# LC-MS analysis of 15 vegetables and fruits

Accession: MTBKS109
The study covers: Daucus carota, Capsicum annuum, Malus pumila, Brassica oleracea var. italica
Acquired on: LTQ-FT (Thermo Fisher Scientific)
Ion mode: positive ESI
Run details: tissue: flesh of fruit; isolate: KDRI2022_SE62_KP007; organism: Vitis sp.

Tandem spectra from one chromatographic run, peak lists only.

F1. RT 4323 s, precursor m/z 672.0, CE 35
251.2[262],
263.3[304],
339.1[247],
343.4[408],
352.5[247],
378.3[329],
410.5[353],
411.4[264],
413.1[647],
423.2[597],
439.5[447],
479.9[370],
484.2[310],
497.4[509],
499.3[665],
541.5[999],
581.9[268],
596.7[344],
607.4[390],
611.5[516],
612.5[342],
625.9[390],
635.3[460],
636.3[649],
653.4[699],
654.3[614],
656.6[308],
672.0[392]

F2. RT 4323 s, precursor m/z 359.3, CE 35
247.2[67],
251.2[93],
265.3[59],
271.1[68],
285.2[45],
313.4[56],
322.8[43],
323.5[54],
330.8[49],
341.3[999]

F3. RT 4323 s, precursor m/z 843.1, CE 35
293.2[106],
313.5[336],
371.4[954],
382.9[233],
433.2[318],
464.6[372],
495.6[451],
552.3[140],
574.5[266],
575.5[186],
635.1[999],
666.0[453],
677.5[151],
708.5[704],
711.1[422],
754.3[378],
769.0[782],
772.0[313],
780.8[560],
785.8[252],
788.4[740],
797.6[956],
798.7[232],
821.1[862],
822.5[320],
824.7[992],
842.9[399]

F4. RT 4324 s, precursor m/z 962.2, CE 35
279.2[208],
341.4[251],
391.6[438],
439.3[999],
553.5[398],
569.2[435],
581.4[307],
623.1[210],
627.6[297],
720.2[263],
729.4[133],
745.7[546],
798.8[213],
873.4[619],
915.9[319],
928.5[200],
944.6[102]

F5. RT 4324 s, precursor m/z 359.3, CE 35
251.4[50],
265.2[45],
271.2[62],
323.3[128],
341.2[999]

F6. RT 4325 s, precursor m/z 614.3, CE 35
293.2[111],
351.2[182],
377.3[179],
414.1[138],
434.1[95],
461.3[149],
486.3[97],
509.9[148],
511.9[424],
520.8[98],
522.2[84],
523.4[184],
524.3[83],
538.8[85],
546.7[291],
555.2[120],
556.3[180],
566.1[106],
567.9[127],
569.4[248],
578.5[83],
582.7[220],
583.6[197],
590.6[349],
595.3[143],
596.5[999],
605.3[245],
608.3[176]

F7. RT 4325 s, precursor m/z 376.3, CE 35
169.4[87],
221.1[55],
227.3[55],
229.3[63],
237.4[57],
247.1[43],
285.2[47],
300.9[52],
306.1[103],
308.6[70],
316.3[51],
326.9[49],
330.2[40],
331.3[45],
335.0[79],
341.2[477],
345.0[50],
353.4[67],
358.4[999],
359.4[436],
367.1[41]

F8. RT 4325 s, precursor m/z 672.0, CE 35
291.1[280],
294.2[485],
337.2[334],
348.2[470],
363.4[288],
369.5[716],
381.2[786],
386.3[264],
421.2[534],
449.4[294],
461.5[370],
477.5[280],
505.2[314],
576.3[470],
581.4[357],
582.4[369],
607.2[321],
609.1[443],
625.4[472],
628.1[295],
635.4[590],
636.1[535],
637.5[403],
644.3[393],
653.3[999],
654.4[719],
655.2[566],
671.7[264]

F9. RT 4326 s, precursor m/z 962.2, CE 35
423.2[304],
461.0[287],
798.6[430],
831.5[823],
925.6[999],
944.3[751]

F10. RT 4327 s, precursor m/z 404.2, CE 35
337.3[41],
341.3[179],
355.2[176],
369.3[65],
373.3[41],
386.6[487],
387.3[999]

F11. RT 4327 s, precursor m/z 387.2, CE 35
119.0[328],
126.8[434],
137.0[193],
144.9[181],
181.0[53],
183.1[58],
197.0[65],
202.8[69],
221.3[71],
233.0[202],
241.1[60],
245.1[248],
249.1[57],
255.2[161],
263.0[554],
265.2[597],
270.9[53],
281.1[999],
283.1[64],
286.2[50],
295.2[54],
326.2[47],
329.2[61],
341.1[154],
351.3[135],
368.2[91],
369.2[658],
378.0[68]

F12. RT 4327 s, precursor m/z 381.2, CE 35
363.3[999],
364.3[40]

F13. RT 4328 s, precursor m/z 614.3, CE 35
198.2[553],
353.7[304],
360.2[217],
364.5[501],
379.3[421],
425.6[372],
443.6[290],
464.5[341],
474.1[294],
480.3[291],
497.9[467],
499.4[360],
502.5[378],
513.3[536],
515.1[262],
539.2[377],
540.4[267],
554.3[310],
555.0[198],
567.4[258],
568.5[304],
572.0[331],
578.2[241],
582.5[286],
595.6[521],
596.3[999],
597.4[870],
602.5[470]

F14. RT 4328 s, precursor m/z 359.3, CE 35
247.3[42],
251.2[81],
265.1[47],
271.1[56],
313.2[44],
323.2[130],
341.2[999]

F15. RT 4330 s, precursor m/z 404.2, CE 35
341.3[46],
386.5[135],
387.1[999]

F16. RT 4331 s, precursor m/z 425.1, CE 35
179.1[155],
192.9[110],
195.1[102],
223.1[182],
237.2[184],
239.0[91],
253.0[198],
293.7[149],
295.3[114],
304.3[883],
305.4[111],
321.2[103],
323.3[102],
333.3[110],
337.2[135],
351.1[137],
353.4[158],
363.4[205],
365.4[471],
366.6[122],
367.3[477],
371.2[105],
379.1[248],
389.4[164],
393.1[121],
406.2[641],
407.3[999],
415.4[205]

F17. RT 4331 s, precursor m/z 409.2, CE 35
235.2[44],
237.2[44],
277.3[79],
279.2[61],
289.1[999],
290.2[130],
293.2[53],
307.3[70],
309.2[57],
318.3[63],
321.3[63],
323.2[59],
349.2[227],
350.9[155],
363.3[53],
365.2[45],
372.8[70],
373.6[40],
379.3[191],
390.6[896],
391.3[508]

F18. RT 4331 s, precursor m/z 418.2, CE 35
281.1[72],
369.2[58],
387.1[999]

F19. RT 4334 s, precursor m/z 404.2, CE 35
387.0[999]

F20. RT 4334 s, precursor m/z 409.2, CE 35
179.3[52],
277.2[42],
289.1[999],
289.9[45],
351.2[97],
363.3[59],
379.3[80],
390.4[589],
391.5[247]

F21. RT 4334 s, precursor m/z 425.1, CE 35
137.9[88],
174.0[87],
193.1[129],
237.2[221],
251.1[115],
253.1[92],
267.3[75],
277.2[188],
279.2[133],
281.1[77],
285.2[87],
293.2[77],
304.5[338],
305.3[162],
337.1[76],
338.6[78],
349.2[101],
351.6[266],
355.5[74],
362.9[114],
365.4[316],
366.6[73],
367.3[135],
379.2[197],
389.4[93],
406.3[334],
407.3[999],
424.8[70]

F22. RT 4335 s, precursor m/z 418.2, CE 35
281.1[50],
387.1[999]

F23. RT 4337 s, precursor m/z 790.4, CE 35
253.3[172],
282.6[227],
297.0[185],
300.3[198],
325.6[195],
357.2[285],
402.9[188],
404.2[278],
448.6[378],
506.4[165],
524.0[585],
543.7[969],
569.9[228],
581.0[244],
592.2[668],
629.4[373],
644.2[199],
653.0[249],
655.7[182],
690.3[176],
692.9[485],
718.8[393],
724.4[337],
728.4[999],
754.0[388],
768.6[176],
771.7[750],
772.6[300]

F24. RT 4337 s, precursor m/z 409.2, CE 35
289.2[999],
290.2[61],
351.4[41],
363.2[48],
379.3[129],
390.4[366],
391.4[276]

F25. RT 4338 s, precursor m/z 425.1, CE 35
177.1[232],
181.0[99],
218.9[101],
221.1[85],
257.2[65],
269.3[71],
277.3[78],
295.2[67],
304.6[135],
307.5[91],
309.4[96],
311.1[65],
327.0[81],
336.2[93],
337.3[161],
339.7[128],
365.3[362],
367.4[280],
369.2[68],
376.0[67],
379.2[250],
380.1[70],
383.1[83],
388.1[93],
389.4[72],
395.0[74],
406.3[264],
407.3[999]

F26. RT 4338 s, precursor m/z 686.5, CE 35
270.3[79],
300.3[999],
387.1[105]

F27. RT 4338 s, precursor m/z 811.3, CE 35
233.4[128],
283.3[80],
300.2[292],
335.3[999],
372.3[163],
375.3[783],
400.7[167],
419.3[176],
425.1[90],
442.9[99],
458.3[234],
482.2[211],
493.8[563],
534.9[351],
539.5[466],
554.3[162],
595.4[205],
621.4[644],
637.5[417],
691.1[494],
739.8[592],
750.5[475],
765.9[305],
780.4[190],
793.2[734],
811.6[128]

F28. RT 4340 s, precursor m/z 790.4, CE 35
255.3[309],
283.3[172],
301.4[183],
302.3[258],
327.0[163],
386.8[407],
396.4[319],
404.0[243],
475.5[540],
521.5[571],
542.3[204],
599.3[314],
602.6[367],
689.5[344],
698.3[238],
708.2[999],
710.0[280],
730.5[518],
731.9[180],
743.4[303],
745.6[673],
748.7[246],
753.1[432],
754.1[177],
758.3[521],
770.9[482],
771.9[651],
781.7[470]

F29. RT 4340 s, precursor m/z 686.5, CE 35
270.3[50],
300.4[999],
387.2[71]

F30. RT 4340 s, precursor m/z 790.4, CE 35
264.9[102],
300.5[82],
351.4[161],
386.9[360],
402.8[82],
403.8[260],
405.5[211],
413.2[62],
437.4[578],
452.7[326],
527.5[131],
529.5[272],
569.4[301],
575.5[359],
586.0[300],
603.7[155],
642.5[280],
663.2[488],
754.7[263],
757.9[153],
772.2[473],
773.1[134],
775.4[999],
777.0[232]

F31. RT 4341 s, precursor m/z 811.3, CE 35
239.1[236],
339.2[148],
483.1[126],
494.2[104],
511.3[97],
527.6[119],
533.5[999],
556.5[200],
583.4[237],
636.5[106],
679.4[524],
689.6[165],
697.0[487],
709.3[184],
720.1[210],
732.4[307],
750.7[709],
753.7[462],
765.3[121],
767.7[195],
773.3[163],
775.0[699],
775.7[156],
780.8[107],
789.2[468],
792.3[737],
793.4[331],
798.1[621]

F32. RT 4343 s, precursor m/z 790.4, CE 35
270.2[671],
302.1[292],
312.7[234],
345.4[354],
348.1[402],
359.0[432],
385.2[616],
399.4[767],
404.3[299],
408.3[398],
441.3[331],
462.4[342],
499.4[626],
572.8[299],
587.8[521],
685.4[288],
703.3[462],
715.4[278],
728.2[768],
730.2[324],
734.9[433],
742.7[999],
754.3[353],
771.3[465],
772.2[353],
773.7[673],
775.4[844],
786.5[367]

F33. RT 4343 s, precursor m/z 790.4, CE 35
300.4[242],
341.4[619],
346.8[477],
351.6[939],
367.3[164],
403.9[107],
404.6[227],
409.4[122],
422.9[358],
485.3[266],
526.3[158],
551.3[202],
581.1[325],
583.6[776],
591.7[150],
597.9[521],
612.8[275],
667.0[274],
722.9[829],
742.1[186],
749.7[130],
754.5[378],
757.6[186],
759.7[190],
762.2[270],
764.6[532],
772.4[154],
773.6[999]

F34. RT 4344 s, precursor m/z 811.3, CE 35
321.5[217],
323.4[210],
347.3[217],
425.2[713],
465.2[288],
473.8[782],
529.3[219],
540.3[327],
551.3[291],
577.4[73],
581.6[596],
583.2[352],
603.5[239],
648.3[176],
649.4[371],
663.2[616],
675.7[146],
677.8[381],
691.7[98],
696.9[687],
711.0[176],
723.7[117],
739.5[157],
751.5[186],
765.4[249],
787.7[681],
792.8[999]

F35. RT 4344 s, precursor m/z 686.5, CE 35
270.3[63],
300.4[999],
387.2[75]

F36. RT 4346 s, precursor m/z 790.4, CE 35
253.1[87],
300.4[104],
367.4[271],
381.2[71],
387.4[225],
400.6[94],
403.9[217],
409.3[105],
432.4[218],
465.1[98],
476.4[78],
483.6[250],
516.4[233],
603.5[251],
649.1[131],
651.6[142],
670.3[110],
671.5[209],
700.8[209],
713.0[308],
713.7[71],
730.2[160],
746.4[181],
753.1[131],
766.3[197],
772.7[999],
773.4[708],
782.1[414]

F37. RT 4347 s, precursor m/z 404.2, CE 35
387.9[999]

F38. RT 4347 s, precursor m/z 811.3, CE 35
265.2[259],
337.4[264],
355.4[189],
410.0[229],
425.2[250],
426.4[229],
435.4[363],
451.8[459],
472.9[416],
507.7[163],
529.4[276],
539.3[313],
559.5[351],
593.6[342],
618.4[587],
619.3[587],
636.8[499],
650.4[496],
653.1[220],
691.3[178],
710.1[335],
715.5[614],
738.5[522],
746.7[632],
752.5[285],
757.3[999],
775.6[600],
794.0[521]

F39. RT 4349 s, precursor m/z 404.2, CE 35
386.3[46],
387.4[127],
388.1[999]

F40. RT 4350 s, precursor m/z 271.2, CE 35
76.9[44],
157.1[61],
171.1[60],
197.0[54],
225.1[59],
229.9[44],
235.0[67],
253.1[999],
253.9[42],
271.2[46]

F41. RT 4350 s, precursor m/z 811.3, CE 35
325.2[237],
409.4[225],
419.2[348],
425.3[320],
443.1[442],
476.3[92],
511.5[368],
539.5[436],
551.3[108],
568.7[327],
577.3[291],
591.4[424],
614.6[849],
668.1[232],
710.4[98],
717.1[915],
768.4[406],
776.4[521],
793.2[999],
794.3[594]

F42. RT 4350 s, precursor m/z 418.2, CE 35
281.1[84],
387.1[999]

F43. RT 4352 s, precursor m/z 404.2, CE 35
388.0[999]

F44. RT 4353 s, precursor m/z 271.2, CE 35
129.0[96],
142.9[62],
155.0[46],
157.0[105],
169.0[51],
193.0[66],
225.2[62],
228.0[47],
229.2[61],
235.0[148],
253.1[999]

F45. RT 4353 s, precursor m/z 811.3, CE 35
251.2[163],
255.1[190],
285.3[417],
322.1[184],
347.1[610],
411.0[532],
425.5[231],
496.4[340],
521.4[222],
540.1[321],
565.0[170],
579.2[665],
580.3[374],
595.9[164],
605.3[299],
641.3[156],
663.5[277],
695.1[414],
733.5[170],
740.1[246],
742.2[757],
752.5[389],
762.4[163],
765.9[999],
779.9[246],
793.3[536],
794.3[563],
795.6[334]

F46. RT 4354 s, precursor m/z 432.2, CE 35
263.0[43],
281.1[91],
369.1[77],
387.1[999]

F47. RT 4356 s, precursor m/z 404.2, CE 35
387.0[999]

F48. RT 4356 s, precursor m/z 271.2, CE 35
94.9[45],
128.7[52],
143.0[48],
154.9[44],
157.0[98],
164.9[45],
169.2[47],
170.9[41],
211.2[118],
225.1[42],
235.2[47],
239.2[49],
241.2[50],
253.1[999],
262.3[57]

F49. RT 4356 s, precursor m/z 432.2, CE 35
267.0[41],
281.1[93],
369.3[70],
387.1[999]

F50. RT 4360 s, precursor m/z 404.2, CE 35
387.0[999]

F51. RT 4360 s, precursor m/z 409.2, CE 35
132.9[48],
180.8[48],
195.1[82],
235.4[47],
237.0[67],
250.9[52],
269.0[53],
289.2[999],
291.0[56],
293.3[60],
321.0[69],
335.3[49],
349.4[47],
351.1[130],
363.4[53],
365.1[85],
366.3[56],
372.4[77],
379.3[79],
390.4[921],
391.2[834],
393.6[67],
400.1[62]
